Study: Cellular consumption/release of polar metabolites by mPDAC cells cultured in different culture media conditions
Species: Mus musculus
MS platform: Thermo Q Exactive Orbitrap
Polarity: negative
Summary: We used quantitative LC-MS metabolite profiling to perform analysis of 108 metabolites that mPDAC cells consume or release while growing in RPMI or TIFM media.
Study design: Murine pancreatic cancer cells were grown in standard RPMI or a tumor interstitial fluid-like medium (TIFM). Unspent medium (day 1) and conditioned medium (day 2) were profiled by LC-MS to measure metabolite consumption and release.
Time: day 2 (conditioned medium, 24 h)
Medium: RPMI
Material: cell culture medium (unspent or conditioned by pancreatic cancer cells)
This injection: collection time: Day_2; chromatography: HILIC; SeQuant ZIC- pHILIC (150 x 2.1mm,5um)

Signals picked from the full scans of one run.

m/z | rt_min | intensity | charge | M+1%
332.862 | 13.78 | 4.8e4 | - | -
134.974 | 13.78 | 3.2e4 | - | -
358.883 | 13.78 | 3.1e4 | - | -
172.972 | 13.80 | 6.0e4 | - | -
159.510 | 13.80 | 3.8e4 | - | -
104.004 | 13.80 | 3.5e4 | - | -
167.015 | 13.80 | 2.0e4 | - | -
94.994 | 13.84 | 1.0e5 | - | -
94.978 | 13.84 | 9.8e4 | - | -
316.850 | 13.84 | 5.0e4 | - | -
317.851 | 13.84 | 3.1e4 | - | -
115.922 | 13.84 | 2.6e4 | - | -
485.883 | 13.84 | 2.5e4 | - | -
133.925 | 13.84 | 2.2e4 | - | -
318.851 | 13.86 | 6.8e4 | - | -
172.967 | 13.86 | 5.0e4 | - | -
294.906 | 13.86 | 3.0e4 | - | -
320.853 | 13.86 | 3.0e4 | - | -
335.027 | 13.86 | 2.1e4 | - | -
172.980 | 13.86 | 2.0e4 | - | -
312.901 | 13.88 | 7.2e4 | - | -
236.872 | 13.88 | 5.1e4 | - | -
315.851 | 13.88 | 4.3e4 | - | -
314.850 | 13.88 | 3.5e4 | - | -
638.026 | 13.88 | 2.7e4 | - | -
362.061 | 13.88 | 2.6e4 | - | -
178.055 | 13.88 | 2.2e4 | - | -
343.066 | 13.90 | 2.1e4 | - | -
209.069 | 13.90 | 2.1e4 | - | -
237.873 | 13.92 | 9.3e4 | - | -
172.971 | 13.92 | 6.1e4 | - | -
206.952 | 13.92 | 3.3e4 | - | -
172.967 | 13.94 | 6.2e4 | - | -
242.875 | 13.94 | 4.9e4 | - | -
240.873 | 13.96 | 1.2e5 | - | -
238.872 | 13.96 | 9.3e4 | - | -
194.942 | 13.96 | 4.2e4 | - | -
131.995 | 13.96 | 3.1e4 | - | -
241.088 | 13.96 | 2.4e4 | - | -
132.869 | 13.96 | 2.0e4 | - | -
523.370 | 13.96 | 1.9e4 | - | -
234.874 | 13.98 | 7.4e4 | - | -
94.972 | 13.98 | 5.5e4 | - | -
184.970 | 13.98 | 5.2e4 | - | -
172.938 | 13.98 | 3.1e4 | - | -
172.971 | 14.00 | 6.2e4 | - | -
313.933 | 14.02 | 1.6e5 | - | -
312.852 | 14.02 | 4.7e4 | - | -
315.930 | 14.02 | 2.3e4 | - | -
151.120 | 14.04 | 1.5e5 | - | -
298.916 | 14.04 | 6.7e4 | - | -
239.873 | 14.04 | 4.6e4 | - | -
229.082 | 14.04 | 2.9e4 | - | -
135.031 | 14.04 | 2.6e4 | - | -
236.955 | 14.06 | 6.1e4 | - | -
321.063 | 14.06 | 2.7e4 | - | -
107.935 | 14.06 | 2.1e4 | - | -
325.086 | 14.08 | 5.1e4 | - | -
175.956 | 14.08 | 3.8e4 | - | -
104.004 | 14.08 | 3.8e4 | - | -
159.510 | 14.08 | 3.4e4 | - | -
139.977 | 14.08 | 2.0e4 | - | -
313.188 | 14.10 | 2.1e4 | - | -
423.940 | 14.10 | 1.9e4 | - | -
137.988 | 14.12 | 2.4e4 | - | -
408.668 | 14.12 | 2.3e4 | - | -
463.752 | 14.12 | 1.9e4 | - | -
423.933 | 14.12 | 1.9e4 | - | -
397.044 | 14.14 | 4.3e4 | - | -
185.092 | 14.14 | 3.3e4 | - | -
136.938 | 14.14 | 3.3e4 | - | -
354.881 | 14.14 | 2.2e4 | - | -
291.057 | 14.14 | 2.1e4 | - | -
227.131 | 14.14 | 1.9e4 | - | -
94.994 | 14.16 | 1.0e5 | - | -
115.004 | 14.16 | 4.0e4 | - | -
314.933 | 14.16 | 3.5e4 | - | -
320.066 | 14.16 | 3.0e4 | - | -
140.979 | 14.16 | 2.4e4 | - | -
141.020 | 14.16 | 2.1e4 | - | -
91.023 | 14.16 | 2.0e4 | - | -
330.864 | 14.18 | 4.0e4 | - | -
332.899 | 14.18 | 2.5e4 | - | -
123.990 | 14.18 | 2.1e4 | - | -
166.959 | 14.20 | 8.3e4 | - | -
172.971 | 14.20 | 7.1e4 | - | -
314.888 | 14.20 | 2.7e4 | - | -
143.109 | 14.20 | 2.5e4 | - | -
392.866 | 14.20 | 2.1e4 | - | -
297.920 | 14.22 | 2.2e4 | - | -
865.174 | 14.22 | 2.1e4 | - | -
292.894 | 14.24 | 1.3e5 | - | -
467.144 | 14.24 | 1.9e4 | - | -
188.941 | 14.28 | 1.1e5 | - | -
122.968 | 14.28 | 8.0e4 | - | -
350.863 | 14.28 | 5.7e4 | - | -
274.882 | 14.28 | 3.9e4 | - | -
414.879 | 14.28 | 2.4e4 | - | -
428.841 | 14.28 | 2.4e4 | - | -
273.885 | 14.30 | 7.0e4 | - | -
562.861 | 14.30 | 2.5e4 | - | -
209.011 | 14.30 | 2.4e4 | - | -
350.362 | 14.30 | 2.2e4 | - | -
212.930 | 14.30 | 1.9e4 | - | -
311.904 | 14.32 | 9.7e4 | - | -
662.396 | 14.32 | 2.1e4 | - | -
94.968 | 14.32 | 1.9e4 | - | -
484.883 | 14.34 | 6.0e4 | - | -
142.918 | 14.34 | 4.1e4 | - | -
408.903 | 14.34 | 2.6e4 | - | -
125.901 | 14.34 | 2.2e4 | - | -
523.371 | 14.34 | 2.2e4 | - | -
368.874 | 14.34 | 2.0e4 | - | -
414.849 | 14.34 | 2.0e4 | - | -
164.037 | 14.34 | 2.0e4 | - | -
172.971 | 14.36 | 6.2e4 | - | -
423.985 | 14.36 | 3.4e4 | - | -
222.917 | 14.36 | 2.0e4 | - | -
172.981 | 14.38 | 2.2e4 | - | -
138.020 | 14.38 | 2.0e4 | - | -
172.953 | 14.40 | 7.6e4 | - | -
290.896 | 14.40 | 4.7e4 | 1 | 32
391.911 | 14.40 | 2.9e4 | - | -
294.891 | 14.40 | 2.7e4 | - | -
638.045 | 14.42 | 3.0e4 | - | -
340.900 | 14.42 | 2.0e4 | - | -
159.573 | 14.42 | 1.9e4 | - | -
523.380 | 14.44 | 2.2e4 | - | -
865.158 | 14.44 | 2.1e4 | - | -
235.923 | 14.44 | 2.1e4 | - | -
215.965 | 14.46 | 2.1e4 | - | -
155.948 | 14.48 | 8.0e4 | - | -
301.053 | 14.48 | 4.7e4 | - | -
172.971 | 14.50 | 6.3e4 | - | -
553.807 | 14.50 | 2.0e4 | - | -
178.061 | 14.52 | 2.8e4 | - | -
370.204 | 14.54 | 2.6e4 | - | -
241.101 | 14.54 | 2.1e4 | - | -
94.993 | 14.56 | 1.6e5 | - | -
159.512 | 14.56 | 3.8e4 | - | -
104.004 | 14.56 | 3.3e4 | - | -
263.109 | 14.56 | 2.3e4 | - | -
118.052 | 14.56 | 2.1e4 | - | -
350.359 | 14.56 | 2.0e4 | - | -
178.123 | 14.58 | 8.6e4 | - | -
257.089 | 14.58 | 7.2e4 | - | -
154.063 | 14.58 | 3.2e4 | - | -
159.571 | 14.58 | 2.2e4 | - | -
475.166 | 14.58 | 2.1e4 | - | -
423.940 | 14.58 | 2.1e4 | - | -
169.100 | 14.60 | 9.3e4 | - | -
94.972 | 14.60 | 5.5e4 | - | -
173.113 | 14.60 | 4.6e4 | - | -
347.072 | 14.60 | 3.2e4 | - | -
173.084 | 14.60 | 3.2e4 | - | -
397.203 | 14.60 | 2.8e4 | - | -
172.938 | 14.60 | 2.6e4 | - | -
173.126 | 14.60 | 2.1e4 | - | -
172.978 | 14.60 | 2.1e4 | - | -
136.100 | 14.62 | 1.2e5 | - | -
156.079 | 14.62 | 8.6e4 | - | -
527.352 | 14.62 | 7.8e4 | - | -
159.515 | 14.62 | 3.5e4 | - | -
549.333 | 14.62 | 2.9e4 | - | -
571.316 | 14.62 | 2.7e4 | - | -
695.447 | 14.62 | 2.3e4 | - | -
83.037 | 14.62 | 2.0e4 | - | -
143.072 | 14.62 | 1.9e4 | - | -
375.221 | 14.64 | 7.3e4 | - | -
331.002 | 14.64 | 2.1e4 | - | -
533.371 | 14.64 | 2.0e4 | - | -
485.030 | 14.64 | 1.9e4 | - | -
162.099 | 14.64 | 1.9e4 | - | -
347.219 | 14.66 | 1.6e5 | - | -
369.201 | 14.66 | 1.5e5 | - | -
201.108 | 14.66 | 8.7e4 | - | -
521.331 | 14.66 | 8.6e4 | 1 | 38
251.096 | 14.66 | 2.3e4 | - | -
865.181 | 14.66 | 2.3e4 | - | -
95.041 | 14.66 | 2.1e4 | - | -
229.064 | 14.66 | 2.0e4 | - | -
94.994 | 14.68 | 1.4e5 | - | -
174.103 | 14.68 | 1.2e5 | 1 | 11
353.239 | 14.68 | 8.2e4 | - | -
180.123 | 14.68 | 4.2e4 | - | -
543.313 | 14.68 | 3.8e4 | - | -
583.332 | 14.68 | 3.1e4 | - | -
589.352 | 14.68 | 2.7e4 | - | -
701.466 | 14.68 | 2.6e4 | - | -
565.296 | 14.68 | 2.6e4 | - | -
409.201 | 14.68 | 2.3e4 | - | -
271.083 | 14.68 | 2.0e4 | - | -
391.183 | 14.70 | 4.8e4 | - | -
132.087 | 14.70 | 3.2e4 | - | -
221.157 | 14.70 | 2.6e4 | - | -
523.369 | 14.70 | 1.9e4 | - | -
348.223 | 14.72 | 2.2e4 | - | -
200.953 | 14.72 | 2.0e4 | - | -
94.922 | 14.74 | 2.2e4 | - | -
235.123 | 14.74 | 2.1e4 | - | -
